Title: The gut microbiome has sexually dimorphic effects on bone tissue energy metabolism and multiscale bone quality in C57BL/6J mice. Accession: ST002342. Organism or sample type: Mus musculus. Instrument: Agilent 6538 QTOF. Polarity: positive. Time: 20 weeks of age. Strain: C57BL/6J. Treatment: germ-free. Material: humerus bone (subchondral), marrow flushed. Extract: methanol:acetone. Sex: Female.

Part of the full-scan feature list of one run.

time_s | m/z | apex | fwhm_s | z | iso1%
1042 | 218.915 | 1.5e3 | 52 | - | -
1044 | 244.915 | 3.6e3 | 105 | - | -
1044 | 110.956 | 1.6e3 | 29 | - | -
1044 | 148.906 | 1.5e3 | 8 | - | -
1044 | 136.045 | 1.1e3 | 10 | - | -
1044 | 114.914 | 1.0e3 | 16 | - | -
1045 | 126.961 | 2.0e3 | 31 | - | -
1045 | 120.078 | 2.0e3 | 23 | - | -
1045 | 130.978 | 1.5e3 | 27 | - | -
1045 | 105.940 | 1.4e3 | 19 | - | -
1045 | 156.957 | 1.3e3 | 11 | - | -
1049 | 111.943 | 1.6e3 | 31 | - | -
1049 | 143.995 | 1.5e3 | 23 | - | -
1049 | 297.164 | 1.3e3 | 22 | - | -
1051 | 114.955 | 2.5e3 | 27 | - | -
1051 | 126.997 | 1.5e3 | 20 | - | -
1051 | 250.174 | 1.1e3 | 14 | - | -
1051 | 193.923 | 8.4e2 | 10 | - | -
1052 | 1559.908 | 1.3e3 | 34 | - | -
1052 | 132.099 | 9.4e2 | 10 | - | -
1053 | 120.968 | 4.5e3 | 16 | - | -
1053 | 226.901 | 1.7e3 | 14 | - | -
1055 | 140.915 | 1.2e3 | 18 | - | -
1055 | 112.987 | 8.9e2 | 10 | - | -
1056 | 353.263 | 3.2e3 | 65 | - | -
1056 | 132.063 | 2.0e3 | 143 | - | -
1056 | 102.951 | 1.6e3 | 31 | - | -
1057 | 102.053 | 1.1e3 | 11 | - | -
1057 | 130.155 | 1.0e3 | 10 | - | -
1059 | 218.915 | 1.6e3 | 27 | - | -
1059 | 132.936 | 9.9e2 | 11 | - | -
1060 | 285.276 | 2.3e3 | 38 | - | -
1060 | 134.940 | 1.7e3 | 38 | - | -
1060 | 130.978 | 1.3e3 | 15 | - | -
1060 | 224.909 | 1.1e3 | 16 | - | -
1060 | 342.231 | 1.0e3 | 27 | - | -
1062 | 128.960 | 1.5e3 | 12 | - | -
1062 | 130.982 | 1.4e3 | 16 | - | -
1063 | 102.127 | 1.3e3 | 14 | - | -
1064 | 138.097 | 3.3e3 | 35 | - | -
1064 | 353.256 | 2.2e3 | 12 | - | -
1064 | 231.900 | 1.5e3 | 16 | - | -
1066 | 120.964 | 5.2e3 | 42 | - | -
1067 | 102.951 | 2.4e3 | 10 | - | -
1067 | 270.912 | 1.7e3 | 54 | - | -
1067 | 226.906 | 1.6e3 | 18 | - | -
1067 | 143.995 | 1.5e3 | 25 | - | -
1067 | 305.154 | 1.3e3 | 34 | - | -
1067 | 266.954 | 1.0e3 | 19 | - | -
1067 | 184.883 | 9.2e2 | 10 | - | -
1068 | 214.915 | 3.6e3 | 214 | - | -
1068 | 142.974 | 3.4e3 | 95 | - | -
1070 | 156.957 | 1.3e3 | 14 | - | -
1071 | 149.901 | 1.4e3 | 26 | - | -
1072 | 215.119 | 1.1e3 | 12 | - | -
1074 | 198.909 | 2.1e3 | 82 | - | -
1074 | 110.056 | 1.3e3 | 11 | - | -
1075 | 245.095 | 1.1e3 | 18 | - | -
1077 | 126.062 | 1.4e3 | 11 | - | -
1077 | 148.991 | 1.3e3 | 20 | - | -
1077 | 269.129 | 9.6e2 | 16 | - | -
1078 | 425.210 | 1.7e3 | 7 | - | -
1078 | 102.053 | 1.6e3 | 19 | - | -
1078 | 120.949 | 1.6e3 | 27 | - | -
1078 | 124.986 | 1.1e3 | 8 | - | -
1079 | 107.006 | 3.0e3 | 113 | - | -
1079 | 248.893 | 1.5e3 | 10 | - | -
1081 | 150.929 | 1.4e3 | 19 | - | -
1082 | 150.912 | 1.2e3 | 27 | - | -
1082 | 149.042 | 8.8e2 | 7 | - | -
1083 | 231.249 | 1.2e3 | 37 | - | -
1083 | 231.900 | 1.1e3 | 18 | - | -
1085 | 111.940 | 2.0e3 | 40 | - | -
1085 | 301.134 | 1.9e3 | 148 | - | -
1085 | 114.914 | 1.4e3 | 8 | - | -
1086 | 126.965 | 1.7e3 | 29 | - | -
1086 | 105.008 | 1.5e3 | 38 | - | -
1086 | 100.074 | 1.4e3 | 14 | - | -
1086 | 1543.928 | 9.0e2 | 8 | - | -
1087 | 99.998 | 2.2e3 | 289 | - | -
1087 | 168.946 | 2.0e3 | 12 | - | -
1087 | 110.956 | 2.0e3 | 7 | - | -
1089 | 381.291 | 1.4e3 | 72 | - | -
1089 | 104.897 | 1.1e3 | 11 | - | -
1090 | 138.961 | 1.8e3 | 49 | - | -
1090 | 120.949 | 1.7e3 | 15 | - | -
1090 | 143.991 | 1.5e3 | 8 | - | -
1091 | 147.028 | 3.3e3 | 174 | - | -
1091 | 240.953 | 2.4e3 | 101 | - | -
1091 | 193.972 | 1.6e3 | 25 | - | -
1091 | 116.958 | 1.0e3 | 10 | - | -
1093 | 130.978 | 1.8e3 | 12 | - | -
1093 | 108.077 | 1.5e3 | 20 | - | -
1093 | 116.947 | 1.3e3 | 16 | - | -
1094 | 214.910 | 3.4e3 | 19 | - | -
1094 | 111.965 | 1.8e3 | 26 | - | -
1094 | 112.987 | 1.7e3 | 29 | - | -
1094 | 110.056 | 1.3e3 | 11 | - | -
1096 | 142.970 | 2.5e3 | 11 | - | -
1096 | 245.095 | 1.2e3 | 20 | - | -
1097 | 149.042 | 1.6e3 | 12 | - | -
1097 | 133.008 | 1.5e3 | 22 | - | -
1097 | 218.915 | 1.4e3 | 15 | - | -
1097 | 106.062 | 1.4e3 | 312 | - | -
1097 | 242.873 | 1.1e3 | 8 | - | -
1097 | 123.135 | 9.0e2 | 23 | - | -
1098 | 150.912 | 1.3e3 | 8 | - | -
1101 | 217.103 | 3.4e3 | 35 | - | -
1101 | 105.008 | 1.3e3 | 15 | - | -
1101 | 156.957 | 1.1e3 | 23 | - | -
1102 | 208.906 | 1.9e3 | 40 | - | -
1104 | 150.929 | 1.4e3 | 10 | - | -
1104 | 114.914 | 1.2e3 | 15 | - | -
1104 | 277.210 | 9.8e2 | 14 | - | -
1105 | 102.053 | 1.9e3 | 27 | - | -
1105 | 1559.908 | 1.3e3 | 50 | - | -
1105 | 116.958 | 1.1e3 | 12 | - | -
1106 | 220.932 | 2.2e3 | 90 | - | -
1106 | 123.027 | 1.3e3 | 26 | - | -
1106 | 150.123 | 1.2e3 | 20 | - | -
1106 | 152.901 | 1.2e3 | 16 | - | -
1108 | 112.987 | 1.4e3 | 10 | - | -
1108 | 109.099 | 1.3e3 | 18 | - | -
1109 | 134.891 | 1.9e3 | 10 | - | -
1109 | 149.901 | 1.4e3 | 35 | - | -
1109 | 220.870 | 9.4e2 | 10 | - | -
1111 | 191.938 | 1.9e3 | 83 | - | -
1112 | 164.992 | 3.6e3 | 125 | - | -
1112 | 102.951 | 2.3e3 | 46 | - | -
1112 | 130.982 | 2.1e3 | 33 | - | -
1113 | 192.937 | 4.5e3 | 262 | - | -
1113 | 137.102 | 1.5e3 | 10 | - | -
1113 | 132.099 | 1.5e3 | 19 | - | -
1113 | 250.174 | 1.1e3 | 15 | - | -
1115 | 1243.956 | 2.5e3 | 248 | - | -
1115 | 130.978 | 1.5e3 | 10 | - | -
1115 | 116.947 | 1.1e3 | 12 | - | -
1116 | 138.097 | 2.7e3 | 15 | - | -
1116 | 243.936 | 1.6e3 | 38 | - | -
1117 | 110.005 | 3.3e3 | 155 | - | -
1117 | 226.901 | 1.8e3 | 49 | - | -
1117 | 210.901 | 1.3e3 | 8 | - | -
1119 | 142.974 | 3.1e3 | 110 | - | -
1119 | 150.933 | 1.8e3 | 19 | - | -
1119 | 175.915 | 1.7e3 | 31 | - | -
1119 | 110.056 | 1.7e3 | 19 | - | -
1119 | 110.067 | 1.4e3 | 29 | - | -
1120 | 123.007 | 2.9e3 | 206 | - | -
1120 | 134.891 | 2.0e3 | 19 | - | -
1123 | 108.957 | 4.0e3 | 206 | - | -
1123 | 166.936 | 4.0e3 | 138 | - | -
1123 | 110.956 | 2.7e3 | 12 | - | -
1123 | 116.947 | 1.5e3 | 7 | - | -
1123 | 231.249 | 1.3e3 | 19 | - | -
1124 | 214.910 | 3.6e3 | 20 | - | -
1124 | 158.972 | 3.0e3 | 121 | - | -
1124 | 111.940 | 2.5e3 | 38 | - | -
1124 | 112.987 | 1.4e3 | 10 | - | -
1124 | 193.972 | 1.3e3 | 29 | - | -
1126 | 124.963 | 4.4e3 | 285 | - | -
1126 | 118.907 | 3.1e3 | 165 | - | -
1126 | 158.959 | 2.0e3 | 101 | - | -
1126 | 149.905 | 1.6e3 | 16 | - | -
1126 | 425.210 | 1.5e3 | 78 | - | -
1127 | 161.981 | 2.1e3 | 38 | - | -
1127 | 178.903 | 1.5e3 | 27 | - | -
1128 | 246.857 | 2.4e3 | 104 | - | -
1128 | 172.856 | 2.4e3 | 59 | - | -
1128 | 116.958 | 1.8e3 | 52 | - | -
1128 | 193.923 | 1.6e3 | 26 | - | -
1128 | 126.997 | 1.6e3 | 19 | - | -
1131 | 230.884 | 5.3e3 | 142 | - | -
1131 | 217.097 | 4.1e3 | 91 | - | -
1131 | 133.008 | 1.8e3 | 15 | - | -
1131 | 198.909 | 1.4e3 | 12 | - | -
1131 | 152.901 | 1.4e3 | 46 | - | -
1132 | 115.975 | 3.6e3 | 225 | - | -
1132 | 133.004 | 1.8e3 | 19 | - | -
1132 | 1521.953 | 1.4e3 | 320 | - | -
1132 | 111.011 | 1.3e3 | 7 | - | -
1132 | 162.903 | 1.2e3 | 12 | - | -
1134 | 116.992 | 2.9e3 | 176 | - | -
1134 | 111.965 | 1.5e3 | 52 | - | -
1134 | 142.958 | 1.2e3 | 19 | - | -
1134 | 1559.919 | 1.2e3 | 10 | - | -
1135 | 158.946 | 3.3e3 | 89 | - | -
1135 | 266.954 | 1.4e3 | 25 | - | -
1135 | 176.986 | 1.3e3 | 11 | - | -
1135 | 123.135 | 9.4e2 | 14 | - | -
1136 | 110.956 | 3.3e3 | 46 | - | -
1136 | 178.024 | 2.1e3 | 153 | - | -
1136 | 150.929 | 1.8e3 | 18 | - | -
1136 | 175.915 | 1.5e3 | 14 | - | -
1138 | 116.973 | 4.4e3 | 163 | - | -
1139 | 110.941 | 5.4e3 | 218 | - | -
1139 | 193.991 | 1.9e3 | 123 | - | -
1139 | 114.088 | 1.1e3 | 29 | - | -
1139 | 217.857 | 9.7e2 | 12 | - | -
1141 | 201.883 | 2.2e3 | 116 | - | -
1141 | 110.970 | 2.1e3 | 57 | - | -
1141 | 204.884 | 1.5e3 | 16 | - | -
1142 | 133.924 | 3.2e3 | 143 | - | -
1142 | 270.912 | 1.8e3 | 72 | - | -
1142 | 196.962 | 1.1e3 | 7 | - | -
1143 | 124.012 | 2.5e3 | 78 | - | -
1143 | 105.008 | 1.3e3 | 20 | - | -
1143 | 116.947 | 1.2e3 | 18 | - | -
1145 | 181.981 | 6.2e3 | 263 | - | -
1145 | 102.937 | 3.7e3 | 206 | - | -
1145 | 130.982 | 2.6e3 | 26 | - | -
1145 | 161.977 | 1.9e3 | 155 | - | -
1145 | 231.905 | 1.4e3 | 16 | - | -
1145 | 198.909 | 1.3e3 | 10 | - | -
1145 | 162.903 | 1.2e3 | 12 | - | -
1146 | 126.965 | 2.1e3 | 27 | - | -
1146 | 126.997 | 1.5e3 | 35 | - | -
1146 | 110.056 | 1.5e3 | 22 | - | -
1146 | 1543.935 | 1.2e3 | 34 | - | -
1147 | 138.994 | 3.1e3 | 192 | - | -
1147 | 134.891 | 1.7e3 | 8 | - | -
1147 | 135.001 | 1.6e3 | 31 | - | -
1147 | 297.164 | 1.3e3 | 22 | - | -
1147 | 204.889 | 1.3e3 | 25 | - | -
1147 | 276.886 | 1.1e3 | 15 | - | -
1149 | 128.948 | 3.9e3 | 56 | - | -
1149 | 244.915 | 3.8e3 | 98 | - | -
1149 | 226.901 | 1.7e3 | 11 | - | -
1149 | 193.923 | 1.7e3 | 19 | - | -
1149 | 381.291 | 1.3e3 | 33 | - | -
1149 | 126.062 | 1.2e3 | 14 | - | -
1150 | 150.912 | 2.0e3 | 74 | - | -
1150 | 266.954 | 1.2e3 | 22 | - | -
1153 | 102.053 | 1.8e3 | 29 | - | -
1153 | 1259.931 | 1.7e3 | 168 | - | -
1154 | 121.968 | 1.7e3 | 14 | - | -
1154 | 191.952 | 1.5e3 | 14 | - | -
1154 | 1559.908 | 1.3e3 | 38 | - | -
1156 | 130.978 | 1.8e3 | 11 | - | -
1156 | 149.042 | 1.8e3 | 11 | - | -
1156 | 150.929 | 1.7e3 | 26 | - | -
1156 | 130.962 | 1.2e3 | 12 | - | -
1157 | 158.976 | 3.1e3 | 25 | - | -
1157 | 132.099 | 1.3e3 | 7 | - | -
1157 | 106.062 | 1.1e3 | 8 | - | -
1158 | 114.955 | 4.1e3 | 163 | - | -
1158 | 123.027 | 1.5e3 | 97 | - | -
1158 | 224.909 | 1.1e3 | 12 | - | -
1160 | 112.987 | 1.7e3 | 74 | - | -
1160 | 114.985 | 1.3e3 | 8 | - | -
1161 | 123.054 | 4.8e3 | 200 | - | -
1161 | 138.097 | 1.9e3 | 25 | - | -
1161 | 111.011 | 1.2e3 | 16 | - | -
1161 | 295.188 | 1.1e3 | 16 | - | -
1162 | 277.210 | 1.3e3 | 14 | - | -
1164 | 1221.976 | 2.1e3 | 327 | - | -
1164 | 110.056 | 1.7e3 | 10 | - | -
1164 | 175.915 | 1.5e3 | 7 | - | -
1164 | 297.164 | 1.4e3 | 12 | - | -
1165 | 120.949 | 1.9e3 | 106 | - | -
1166 | 195.909 | 3.8e3 | 174 | - | -
1166 | 240.953 | 2.5e3 | 68 | - | -
1166 | 134.940 | 2.2e3 | 102 | - | -
1168 | 120.968 | 6.2e3 | 14 | - | -
1168 | 137.962 | 2.8e3 | 57 | - | -
1168 | 172.856 | 1.7e3 | 10 | - | -
1168 | 134.988 | 1.7e3 | 127 | - | -
1168 | 231.905 | 1.5e3 | 10 | - | -
1169 | 285.271 | 2.3e3 | 69 | - | -
1169 | 126.062 | 1.3e3 | 12 | - | -
1171 | 168.951 | 3.0e3 | 188 | - | -
1171 | 138.101 | 2.0e3 | 10 | - | -
1171 | 220.932 | 1.9e3 | 45 | - | -
1171 | 342.231 | 1.2e3 | 22 | - | -
1172 | 100.074 | 1.9e3 | 54 | - | -
1172 | 105.008 | 1.5e3 | 18 | - | -
1176 | 133.908 | 1.8e3 | 44 | - | -
1176 | 133.008 | 1.7e3 | 10 | - | -
1176 | 156.957 | 1.7e3 | 30 | - | -
1176 | 130.962 | 1.1e3 | 14 | - | -
1177 | 176.986 | 1.5e3 | 29 | - | -
1177 | 109.099 | 1.4e3 | 16 | - | -
1177 | 381.291 | 1.3e3 | 29 | - | -
1177 | 305.148 | 1.2e3 | 14 | - | -
1177 | 191.938 | 1.2e3 | 7 | - | -
1179 | 132.899 | 4.1e3 | 95 | - | -
1179 | 150.933 | 1.9e3 | 8 | - | -
1179 | 243.936 | 1.7e3 | 59 | - | -
1180 | 111.940 | 2.1e3 | 16 | - | -
1180 | 231.905 | 1.2e3 | 18 | - | -
1180 | 226.906 | 1.2e3 | 11 | - | -
1181 | 217.103 | 3.9e3 | 22 | - | -
1181 | 111.943 | 2.4e3 | 23 | - | -
1181 | 149.901 | 1.6e3 | 8 | - | -
1181 | 153.000 | 1.4e3 | 20 | - | -
1183 | 215.083 | 1.2e3 | 14 | - | -
1184 | 132.063 | 2.0e3 | 97 | - | -
1184 | 276.886 | 8.8e2 | 18 | - | -
1185 | 425.210 | 1.3e3 | 16 | - | -
1185 | 126.062 | 1.2e3 | 15 | - | -
1187 | 149.042 | 2.0e3 | 42 | - | -
1187 | 126.961 | 1.9e3 | 11 | - | -
1187 | 110.067 | 1.8e3 | 97 | - | -
1187 | 111.965 | 1.5e3 | 14 | - | -
1187 | 106.062 | 1.4e3 | 26 | - | -
1188 | 138.961 | 1.5e3 | 34 | - | -
1190 | 105.008 | 1.2e3 | 14 | - | -
1191 | 143.995 | 1.7e3 | 22 | - | -
1192 | 217.097 | 3.8e3 | 34 | - | -
1192 | 142.954 | 1.5e3 | 14 | - | -
1195 | 148.906 | 1.2e3 | 14 | - | -
1195 | 267.113 | 1.1e3 | 12 | - | -
1196 | 102.053 | 2.0e3 | 124 | - | -
1196 | 204.889 | 1.5e3 | 8 | - | -
1198 | 305.239 | 1.4e3 | 42 | - | -
1198 | 193.923 | 1.3e3 | 19 | - | -
1198 | 1543.931 | 1.0e3 | 34 | - | -
1199 | 158.972 | 2.6e3 | 25 | - | -
1199 | 150.929 | 1.9e3 | 33 | - | -
1199 | 110.974 | 1.8e3 | 11 | - | -
1199 | 133.908 | 1.3e3 | 22 | - | -
1199 | 248.893 | 9.0e2 | 10 | - | -
1200 | 116.947 | 1.4e3 | 29 | - | -
1200 | 193.928 | 1.2e3 | 14 | - | -
1202 | 161.977 | 1.7e3 | 40 | - | -
1202 | 111.011 | 1.2e3 | 18 | - | -
1202 | 342.231 | 9.1e2 | 15 | - | -
1203 | 130.922 | 4.6e3 | 166 | - | -
1203 | 295.188 | 1.3e3 | 30 | - | -
1205 | 175.915 | 1.4e3 | 30 | - | -
1206 | 111.940 | 2.2e3 | 11 | - | -
1206 | 134.887 | 1.3e3 | 30 | - | -
1206 | 150.123 | 1.2e3 | 11 | - | -
1206 | 152.901 | 1.1e3 | 10 | - | -
1206 | 215.083 | 1.0e3 | 14 | - | -
1207 | 285.276 | 2.2e3 | 56 | - | -
1207 | 150.912 | 1.9e3 | 31 | - | -
1207 | 108.946 | 1.2e3 | 11 | - | -
1207 | 102.123 | 1.2e3 | 14 | - | -
1209 | 116.958 | 1.2e3 | 18 | - | -
1209 | 209.978 | 1.1e3 | 12 | - | -
1209 | 1543.931 | 1.1e3 | 10 | - | -
1210 | 301.134 | 2.6e3 | 110 | - | -
1210 | 285.271 | 2.0e3 | 26 | - | -
1211 | 149.901 | 2.1e3 | 83 | - | -
1211 | 294.896 | 1.7e3 | 64 | - | -
1211 | 111.965 | 1.4e3 | 15 | - | -
1211 | 113.939 | 1.2e3 | 7 | - | -
1213 | 217.097 | 3.5e3 | 15 | - | -
1213 | 245.095 | 1.4e3 | 12 | - | -
1214 | 133.008 | 1.6e3 | 40 | - | -
1214 | 172.861 | 1.2e3 | 5 | - | -
1214 | 217.954 | 1.1e3 | 10 | - | -
1214 | 305.239 | 1.1e3 | 18 | - | -
1217 | 126.961 | 1.7e3 | 18 | - | -
1217 | 105.068 | 1.0e3 | 10 | - | -
1218 | 132.936 | 2.2e3 | 143 | - | -
1218 | 1559.908 | 1.3e3 | 120 | - | -
1220 | 117.931 | 4.0e3 | 165 | - | -
1220 | 204.884 | 1.4e3 | 63 | - | -
1220 | 138.961 | 1.4e3 | 10 | - | -
1220 | 100.074 | 1.3e3 | 14 | - | -
1221 | 100.939 | 4.5e3 | 14 | - | -
1221 | 137.962 | 3.0e3 | 14 | - | -
1221 | 130.998 | 2.9e3 | 146 | - | -
1221 | 134.988 | 2.2e3 | 25 | - | -
1221 | 110.056 | 1.6e3 | 99 | - | -
1221 | 240.958 | 1.4e3 | 11 | - | -
1222 | 231.900 | 1.2e3 | 8 | - | -
1222 | 297.164 | 1.1e3 | 14 | - | -
1222 | 114.985 | 1.1e3 | 19 | - | -
1224 | 130.978 | 2.4e3 | 15 | - | -
1224 | 110.970 | 1.7e3 | 40 | - | -
1225 | 121.968 | 1.3e3 | 15 | - | -
1226 | 128.960 | 1.6e3 | 7 | - | -
1226 | 123.027 | 1.2e3 | 18 | - | -
1228 | 126.997 | 1.2e3 | 18 | - | -
1229 | 114.951 | 3.0e3 | 15 | - | -
1229 | 142.970 | 1.8e3 | 11 | - | -
1229 | 126.124 | 1.5e3 | 26 | - | -
1230 | 250.174 | 1.5e3 | 22 | - | -
1230 | 173.076 | 1.2e3 | 15 | - | -
1230 | 347.125 | 1.1e3 | 14 | - | -
1232 | 130.982 | 2.5e3 | 67 | - | -
1232 | 116.947 | 1.4e3 | 11 | - | -
1232 | 118.991 | 9.0e2 | 12 | - | -
1233 | 167.913 | 1.2e3 | 12 | - | -
1233 | 193.972 | 1.1e3 | 11 | - | -
1235 | 111.940 | 1.8e3 | 27 | - | -
1235 | 109.099 | 1.6e3 | 27 | - | -
1235 | 125.984 | 1.4e3 | 8 | - | -
1235 | 224.904 | 1.2e3 | 12 | - | -
1236 | 217.097 | 3.7e3 | 22 | - | -
1236 | 191.952 | 1.3e3 | 31 | - | -
1237 | 176.986 | 1.8e3 | 15 | - | -
1237 | 114.088 | 1.2e3 | 22 | - | -
1237 | 114.914 | 1.2e3 | 8 | - | -
1237 | 1543.929 | 1.2e3 | 30 | - | -
1237 | 239.234 | 1.1e3 | 11 | - | -
1239 | 124.012 | 1.8e3 | 60 | - | -
1240 | 353.263 | 3.2e3 | 237 | - | -
